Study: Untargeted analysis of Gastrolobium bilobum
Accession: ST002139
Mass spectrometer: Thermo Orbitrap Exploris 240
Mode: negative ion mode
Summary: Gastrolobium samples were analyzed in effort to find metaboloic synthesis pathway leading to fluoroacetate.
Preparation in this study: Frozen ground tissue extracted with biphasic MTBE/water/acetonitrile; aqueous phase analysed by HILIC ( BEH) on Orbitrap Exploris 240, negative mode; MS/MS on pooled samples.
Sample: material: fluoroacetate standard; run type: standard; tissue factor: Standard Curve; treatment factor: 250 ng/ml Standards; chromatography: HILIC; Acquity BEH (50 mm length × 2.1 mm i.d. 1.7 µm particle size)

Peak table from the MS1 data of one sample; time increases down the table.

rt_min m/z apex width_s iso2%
1.92 68.9957 5.1e4 1 -
1.92 614.9043 5.1e4 1 -
1.92 763.8435 4.3e4 2 -
1.92 229.0015 3.4e4 3 -
1.92 811.8473 3.4e4 2 -
1.92 733.3642 3.3e4 1 -
1.92 122.0234 2.9e4 2 -
1.92 690.8787 2.8e5 2 -
1.92 189.8375 2.9e4 2 -
1.92 82.0285 2.6e4 1 -
1.93 758.8662 2.2e5 2 -
1.93 826.8533 1.6e5 2 -
1.93 725.3750 9.5e4 1 -
1.93 759.3681 7.1e4 1 -
1.93 827.3552 6.2e4 2 -
1.93 691.3808 9.1e4 2 -
1.93 234.8323 6.5e4 17 -
1.93 716.8854 6.3e4 1 -
1.93 793.3614 6.1e4 2 -
1.93 784.8740 4.5e4 1 -
1.93 121.9132 3.4e4 1 -
1.93 623.8933 2.6e4 1 -
1.93 97.0119 9.2e4 2 -
1.93 682.8923 8.6e4 2 -
1.93 504.9366 7.3e4 2 -
1.93 232.9867 7.3e4 2 -
1.93 227.0558 5.6e4 9 -
1.93 750.8793 4.7e4 2 -
1.94 75.0087 1.8e5 18 -
1.94 648.8980 5.9e4 1 -
1.94 236.8304 3.4e4 4 -
1.94 128.0353 2.8e4 4 -
1.94 121.0394 2.7e4 2 -
1.94 436.9490 1.2e5 1 -
1.94 368.9617 9.1e4 2 -
1.94 300.9741 8.6e4 2 -
1.94 572.9237 5.6e4 1 -
1.94 145.0506 2.9e4 8 -
1.94 129.9363 2.7e4 1 -
1.94 203.0753 2.4e4 1 -
1.95 452.9024 2.9e4 1 -
1.95 469.9133 4.6e4 6 -
1.95 68.0142 2.5e4 1 -
1.95 159.8694 3.9e4 5 -
1.95 386.8591 3.8e4 10 -
1.95 68.9958 6.7e4 3 -
1.95 308.9163 4.6e4 1 -
1.95 571.8688 3.6e4 4 -
1.95 444.8913 2.8e4 3 -
1.95 378.9181 2.5e4 2 -
1.96 374.9066 9.4e4 7 -
1.96 100.9050 4.2e4 1 -
1.96 230.9698 4.5e4 13 -
1.96 227.0525 3.8e4 4 -
1.96 530.8657 1.1e5 9 -
1.96 134.0347 3.4e4 4 -
1.97 442.8940 6.4e4 8 -
1.97 96.0203 3.8e4 20 -
1.97 376.9036 2.9e4 7 -
1.97 75.0087 1.7e5 29 -
1.97 100.9049 5.2e4 2 -
1.97 401.9256 6.9e4 5 -
1.97 463.8813 2.8e4 2 -
1.97 142.9817 2.6e4 2 -
1.98 578.8686 3.9e4 4 -
1.98 317.1118 2.7e4 3 -
1.98 332.9220 8.5e4 10 -
1.98 452.8496 3.8e4 5 -
1.98 181.9764 2.5e4 3 -
1.98 462.8782 2.0e5 10 -
1.98 598.8532 7.2e4 6 -
1.98 112.0153 3.4e4 16 -
1.98 176.8173 3.7e4 4 -
1.99 293.1761 3.3e4 2 -
1.99 454.9273 2.7e4 1 -
1.99 231.9241 2.9e4 7 -
1.99 123.9021 2.9e4 1 -
1.99 238.9317 8.4e4 10 -
1.99 666.8398 3.1e4 2 -
1.99 104.9538 3.1e4 3 -
1.99 349.8672 3.0e4 1 -
1.99 82.0285 2.9e4 3 -
1.99 203.0754 2.4e4 1 -
2.00 227.0620 1.6e5 1 -
2.00 68.9959 6.4e4 4 -
2.00 188.9417 2.4e4 1 -
2.00 113.9889 1.1e5 22 -
2.00 118.0160 2.7e4 2 -
2.00 460.8832 2.6e4 1 -
2.00 232.7638 9.9e4 10 -
2.00 100.9048 4.2e4 2 -
2.00 102.9021 2.8e4 2 -
2.00 436.8786 3.4e4 9 -
2.00 236.8304 2.8e4 1 -
2.01 306.9192 1.1e5 10 -
2.01 324.9080 3.3e4 4 -
2.01 145.0395 2.7e4 2 -
2.01 333.9381 9.4e4 10 -
2.01 100.9051 5.1e4 1 -
2.01 478.8513 2.6e4 4 -
2.01 392.8955 4.9e4 9 -
2.01 546.8390 2.4e4 1 -
2.02 123.9020 2.4e4 2 -
2.02 207.0510 3.8e4 3 -
2.02 240.9288 3.5e4 6 -
2.02 203.0739 3.2e4 10 -
2.02 425.8647 3.4e4 1 -
2.02 395.8936 5.8e4 10 -
2.02 102.9488 3.6e4 9 -
2.02 163.0250 3.3e4 1 -
2.02 236.8305 3.1e4 1 -
2.02 265.9507 6.0e4 10 -
2.03 227.0540 3.9e4 1 -
2.03 248.8870 3.8e4 3 -
2.03 230.7663 6.5e4 8 -
2.03 184.9844 2.8e4 8 -
2.03 144.8944 3.8e4 4 -
2.03 316.9092 3.1e4 10 -
2.03 112.0152 2.5e4 3 -
2.03 297.9245 2.5e4 3 -
2.04 446.9059 2.9e4 4 -
2.04 68.9959 5.8e4 2 -
2.04 521.9130 2.5e4 1 -
2.04 182.8967 4.1e4 3 -
2.04 118.0159 4.1e4 2 -
2.04 121.0394 3.3e4 5 -
2.05 164.9286 2.4e4 2 -
2.05 396.8929 3.5e4 8 -
2.05 129.9364 3.1e4 8 -
2.05 163.9857 2.4e4 1 -
2.05 178.8152 5.1e4 11 -
2.05 543.8738 4.2e4 4 -
2.05 451.8681 2.9e4 1 -
2.05 318.8715 3.7e4 2 -
2.06 100.9049 5.1e4 1 -
2.06 182.9779 5.1e4 12 -
2.06 136.9099 3.4e4 3 -
2.06 411.8809 5.1e4 6 -
2.06 79.0176 3.8e4 8 -
2.06 407.8989 3.4e4 6 -
2.07 417.8544 6.8e4 4 -
2.07 383.8804 4.8e4 3 -
2.07 503.8814 9.5e4 10 -
2.07 365.9121 4.3e4 7 -
2.07 357.8780 3.3e4 4 -
2.07 339.9120 2.9e4 6 -
2.07 475.8864 8.4e4 9 -
2.07 349.8671 5.8e4 4 -
2.07 472.8337 4.8e4 7 -
2.07 142.9818 4.4e4 2 -
2.07 135.0425 3.8e4 6 -
2.07 451.8681 3.2e4 2 -
2.07 231.9393 2.6e4 1 -
2.07 485.8420 5.5e4 5 -
2.07 297.9246 4.0e4 4 -
2.07 425.8653 2.7e4 3 -
2.08 435.8941 2.4e5 10 -
2.08 455.1019 1.6e5 1 -
2.08 404.1043 1.0e5 1 -
2.08 377.0855 6.3e4 1 -
2.08 384.8970 3.1e4 5 -
2.08 68.9959 6.4e4 3 -
2.08 341.1088 5.6e4 1 -
2.08 100.9049 4.2e4 1 -
2.08 523.0893 3.7e4 1 -
2.08 476.8887 2.5e4 1 -
2.08 234.7615 8.2e4 4 -
2.08 553.8294 4.7e4 5 -
2.09 540.8211 3.1e4 5 -
2.09 210.8841 3.1e4 6 -
2.09 402.8850 3.0e4 2 -
2.09 164.9570 2.5e4 2 -
2.09 68.0016 1.1e5 1 -
2.09 207.9187 4.4e4 3 -
2.09 336.8588 2.6e4 2 -
2.09 504.8652 2.6e4 2 -
2.09 176.8174 2.5e4 2 -
2.10 236.7589 3.4e4 5 -
2.10 342.8769 2.8e4 5 -
2.10 386.8416 2.7e4 3 -
2.10 136.9098 2.5e4 1 -
2.10 384.8621 9.7e4 10 -
2.10 316.8746 6.6e4 10 -
2.10 198.9227 2.8e4 1 -
2.10 478.8517 3.3e4 5 -
2.10 324.9081 3.2e4 2 -
2.10 254.9265 2.5e4 2 -
2.10 180.8996 1.1e5 6 -
2.10 170.8709 6.1e4 3 -
2.10 410.8644 5.3e4 8 -
2.10 100.9048 4.9e4 2 -
2.10 134.0347 3.0e4 3 -
2.11 172.8679 4.1e4 1 -
2.11 118.0159 3.1e4 6 -
2.11 322.9137 3.0e4 2 -
2.11 236.8305 2.8e4 3 -
2.12 342.9450 8.9e4 2 -
2.12 478.9198 4.3e4 2 -
2.12 88.0040 4.3e4 2 -
2.12 456.9381 3.3e4 1 -
2.12 84.9907 3.1e4 14 -
2.12 181.0719 2.7e4 2 -
2.12 378.9952 2.5e5 1 -
2.12 446.9826 1.2e5 1 -
2.12 68.9958 9.5e4 2 -
2.12 218.9636 7.7e4 3 -
2.12 196.9413 7.2e4 1 -
2.12 320.9632 6.5e4 1 -
2.12 388.9506 3.4e4 1 -
2.12 203.0740 3.2e4 4 -
2.12 240.8710 2.4e4 2 -
2.12 373.0549 1.5e5 1 -
2.12 229.9372 1.4e5 1 -
2.12 441.0425 1.1e5 1 -
2.12 172.9579 9.2e4 2 -
2.12 274.9575 7.7e4 1 -
2.12 315.9608 6.2e4 1 -
2.12 206.9416 5.8e4 1 -
2.12 252.9756 5.6e4 1 -
2.12 404.9919 4.7e4 1 -
2.12 174.0293 4.6e4 1 -
2.12 368.9663 4.4e4 1 -
2.12 116.9286 4.3e4 16 -
2.12 271.1663 3.2e4 3 -
2.12 234.0699 1.4e5 1 -
2.12 305.0674 1.3e5 1 -
2.12 315.0228 1.2e5 1 -
2.12 165.0041 1.0e5 1 -
2.12 281.0106 9.8e4 1 -
2.12 104.0353 9.2e4 1 -
2.12 291.0412 9.1e4 1 -
2.12 383.0104 7.0e4 1 -
2.12 236.0766 6.8e4 1 -
2.12 383.9484 6.8e4 1 -
2.12 204.9438 6.7e4 1 -
2.12 390.8701 6.6e4 1 -
2.12 191.0197 6.4e4 1 -
2.12 509.0298 6.0e4 1 -
2.12 293.9790 6.0e4 1 -
2.12 248.9733 5.6e4 1 -
2.12 227.0563 5.2e4 2 -
2.12 194.0271 5.1e4 1 -
2.12 219.0589 5.1e4 1 -
2.12 106.0420 5.1e4 1 -
2.12 293.0172 4.8e4 1 -
2.12 300.9790 4.5e4 1 -
2.12 191.0561 4.4e4 3 -
2.12 188.9419 4.3e4 1 -
2.12 451.9355 3.5e4 1 -
2.12 394.9688 2.8e4 1 -
2.13 189.0129 1.0e5 1 -
2.13 410.9324 6.0e4 2 -
2.13 514.9698 5.2e4 2 -
2.13 450.9979 4.3e4 1 -
2.13 304.9931 3.4e4 1 -
2.13 472.9798 3.0e4 1 -
2.13 462.9553 2.9e4 1 -
2.13 577.0174 2.8e4 1 -
2.13 198.9385 2.8e4 1 -
2.13 206.9701 1.3e5 1 -
2.13 172.0228 6.9e4 1 -
2.13 57.9757 3.8e4 12 -
2.13 582.9576 2.5e4 1 -
2.13 168.9894 4.3e4 3 -
2.13 100.9048 4.1e4 1 -
2.13 207.0510 3.9e4 6 -
2.13 262.9759 3.1e4 4 -
2.14 174.0020 5.9e4 2 -
2.14 357.8778 2.8e4 1 -
2.14 402.8850 3.8e4 3 -
2.14 198.9227 2.6e4 1 -
2.14 392.8956 4.6e4 1 -
2.15 452.9228 2.1e5 6 -
2.15 104.9538 3.5e4 4 -
2.15 227.0540 4.5e4 3 -
2.15 553.8290 3.5e4 5 -
2.15 68.9958 6.3e4 2 -
2.15 249.9640 5.2e4 3 -
2.15 475.8863 4.0e4 6 -
2.15 176.8174 3.2e4 5 -
2.15 197.8897 2.8e4 1 -
2.15 468.8966 5.2e4 7 -
2.15 100.9050 4.9e4 2 -
2.16 530.8656 8.9e4 8 -
2.16 264.9345 6.1e4 10 -
2.16 317.9515 4.0e4 7 -
2.16 308.9159 3.8e4 6 -
2.16 520.9100 9.6e4 5 -
2.16 316.8746 8.1e4 12 -
2.16 238.9317 7.5e4 9 -
2.16 588.8978 5.5e4 2 -
2.16 598.8532 4.4e4 2 -
2.16 144.9235 2.6e4 3 -
2.17 446.9058 3.2e4 5 -
2.17 240.9288 3.2e4 6 -
2.17 442.8942 3.8e4 3 -
2.17 479.8688 2.5e4 4 -
2.17 462.8783 1.7e5 11 -
2.17 68.0016 1.1e5 1 -
2.17 332.9220 8.7e4 7 -
2.17 436.8786 5.0e4 4 -
2.17 401.9256 4.2e4 5 -
2.17 452.8497 3.4e4 11 -
2.18 384.8619 9.0e4 10 -
2.18 227.0589 5.5e4 11 -
2.18 374.9066 5.3e4 5 -
2.18 144.9919 3.1e4 2 -
2.18 225.0617 2.9e4 1 -
2.18 68.9959 6.9e4 2 -
2.18 310.9311 5.7e4 7 -
2.18 410.8646 6.0e4 7 -
2.18 387.1147 5.7e4 1 -
2.18 478.8519 3.4e4 6 -
2.18 469.9129 2.7e4 3 -
2.18 536.8838 2.7e4 5 -
2.19 306.9192 9.0e4 5 -
2.19 400.9093 6.1e4 7 -
2.19 112.9805 2.7e4 2 -
2.19 100.9049 4.8e4 3 -
2.19 503.8814 4.0e4 5 -
2.19 102.9568 9.1e4 11 -
2.19 182.9992 4.5e4 8 -
2.20 546.8397 3.7e4 1 -
2.20 82.0285 3.7e4 5 -
2.20 144.9774 3.6e4 9 -
2.20 145.0394 2.6e4 1 -
2.20 68.9958 7.8e4 1 -
2.20 265.9507 5.3e4 7 -
2.20 157.0118 3.4e4 8 -
2.21 322.9139 3.1e4 5 -
2.21 248.9522 2.5e4 2 -
2.21 256.9206 2.8e4 4 -
2.21 159.8693 3.0e4 7 -
2.21 122.0234 2.6e4 1 -
2.21 135.0425 3.3e4 6 -
2.21 469.9136 2.7e4 1 -
2.21 88.0040 2.7e4 2 -
2.22 68.9958 6.4e4 1 -
2.22 324.9083 4.3e4 3 -
2.22 104.9538 4.3e4 2 -
2.22 145.0394 2.7e4 1 -
2.23 121.0394 3.0e4 1 -
2.23 271.1662 2.9e4 4 -
2.23 203.0744 2.7e4 7 -
2.23 119.9470 4.9e4 11 -
2.23 247.9600 7.9e4 19 -
2.23 378.9184 6.0e4 10 -
2.23 411.8810 5.3e4 10 -
2.24 242.9436 7.0e4 11 -
2.24 395.8935 5.1e4 10 -
2.24 240.8708 4.2e4 5 -
2.24 102.9021 3.0e4 2 -
2.24 176.8173 3.7e4 7 -
2.24 118.0159 3.0e4 3 -
2.24 232.9443 3.6e4 10 -
2.24 184.9844 3.3e4 14 -
2.24 134.0347 3.1e4 4 -
2.24 485.8417 2.8e4 1 -
2.24 163.0248 2.8e4 1 -
2.24 110.9339 2.5e4 2 -
2.25 100.9049 4.8e4 3 -
2.25 343.8935 3.5e4 9 -
2.25 464.8787 6.2e4 8 -
2.25 182.9778 6.2e4 11 -
2.25 386.8600 4.9e4 11 -
2.25 235.9261 3.4e4 9 -
2.25 322.9141 3.8e4 5 -
2.25 388.8744 2.5e4 4 -
2.25 164.9570 6.0e4 4 -
2.26 254.9265 4.9e4 3 -
2.26 311.1689 2.5e4 4 -
2.26 237.8711 2.5e4 3 -
2.26 161.8846 2.4e4 2 -
2.26 68.9959 6.9e4 3 -
2.26 468.8974 3.5e4 1 -
2.26 118.9926 1.1e5 27 -
2.26 79.0176 4.7e4 2 -
2.26 203.0753 2.4e4 3 -
2.27 88.0040 3.2e4 6 -
2.27 114.9899 3.2e4 8 -
2.27 227.0537 3.0e4 2 -
2.27 68.9958 6.7e4 1 -
2.27 96.9696 5.0e4 5 -
2.27 417.8545 4.3e4 11 -
2.27 84.9907 2.8e4 6 -
2.28 135.0425 3.9e4 2 -
2.28 226.9660 3.4e4 7 -
2.28 145.0395 3.2e4 2 -
2.28 478.8518 2.6e4 2 -
2.28 129.9364 2.4e4 1 -
2.28 100.9050 4.8e4 2 -
2.28 400.8570 2.5e4 1 -
2.28 163.0248 2.6e4 1 -
2.28 256.9206 2.4e4 2 -
2.29 101.9809 4.6e4 6 -
2.29 532.8663 3.6e4 8 -
2.29 102.9021 3.3e4 3 -
2.29 318.8730 4.1e4 2 -
2.29 163.9858 2.6e4 1 -
2.29 248.8871 5.2e4 6 -
